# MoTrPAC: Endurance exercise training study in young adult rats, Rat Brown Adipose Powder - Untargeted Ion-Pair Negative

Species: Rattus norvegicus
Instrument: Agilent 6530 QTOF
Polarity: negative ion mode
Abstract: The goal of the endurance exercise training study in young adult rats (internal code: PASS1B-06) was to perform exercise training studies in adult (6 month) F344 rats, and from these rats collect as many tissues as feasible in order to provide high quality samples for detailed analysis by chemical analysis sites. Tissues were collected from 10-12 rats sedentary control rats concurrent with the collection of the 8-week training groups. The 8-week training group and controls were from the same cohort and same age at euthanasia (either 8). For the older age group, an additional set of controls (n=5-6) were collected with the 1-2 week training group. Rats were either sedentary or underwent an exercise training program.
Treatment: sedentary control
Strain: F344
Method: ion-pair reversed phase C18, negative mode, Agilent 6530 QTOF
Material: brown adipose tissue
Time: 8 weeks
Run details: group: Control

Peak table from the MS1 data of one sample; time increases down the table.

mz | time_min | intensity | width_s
747.306 | 2.36 | 3.6e3 | 11
370.195 | 2.36 | 2.9e3 | 6
442.261 | 2.37 | 1.3e4 | 9
607.292 | 2.37 | 1.2e4 | 9
518.245 | 2.37 | 1.2e4 | 12
435.038 | 2.37 | 7.1e3 | 10
375.014 | 2.37 | 5.3e3 | 12
723.218 | 2.37 | 4.5e3 | 10
528.200 | 2.37 | 4.4e3 | 11
527.196 | 2.37 | 4.3e3 | 10
830.333 | 2.37 | 3.8e3 | 10
666.306 | 2.37 | 3.7e3 | 10
617.244 | 2.37 | 3.6e3 | 7
589.116 | 2.37 | 3.6e3 | 10
971.455 | 2.37 | 3.4e3 | 7
415.027 | 2.37 | 3.2e3 | 7
288.181 | 2.37 | 3.1e3 | 6
434.135 | 2.37 | 3.1e3 | 6
684.278 | 2.37 | 3.1e3 | 10
587.210 | 2.37 | 2.8e3 | 6
876.292 | 2.37 | 2.7e3 | 6
434.218 | 2.37 | 2.7e3 | 5
742.395 | 2.39 | 1.4e4 | 7
124.008 | 2.39 | 1.4e4 | 17
445.193 | 2.39 | 1.0e4 | 7
114.934 | 2.39 | 1.0e4 | 17
110.025 | 2.39 | 9.9e3 | 13
299.138 | 2.39 | 9.6e3 | 9
748.330 | 2.39 | 9.2e3 | 9
901.407 | 2.39 | 9.0e3 | 7
730.359 | 2.39 | 8.4e3 | 8
605.286 | 2.39 | 8.0e3 | 8
1054.484 | 2.39 | 7.2e3 | 7
752.344 | 2.39 | 7.2e3 | 7
760.368 | 2.39 | 7.2e3 | 7
1060.503 | 2.39 | 6.9e3 | 7
595.337 | 2.39 | 6.9e3 | 8
768.293 | 2.39 | 6.1e3 | 6
741.192 | 2.39 | 6.1e3 | 9
293.088 | 2.39 | 5.7e3 | 13
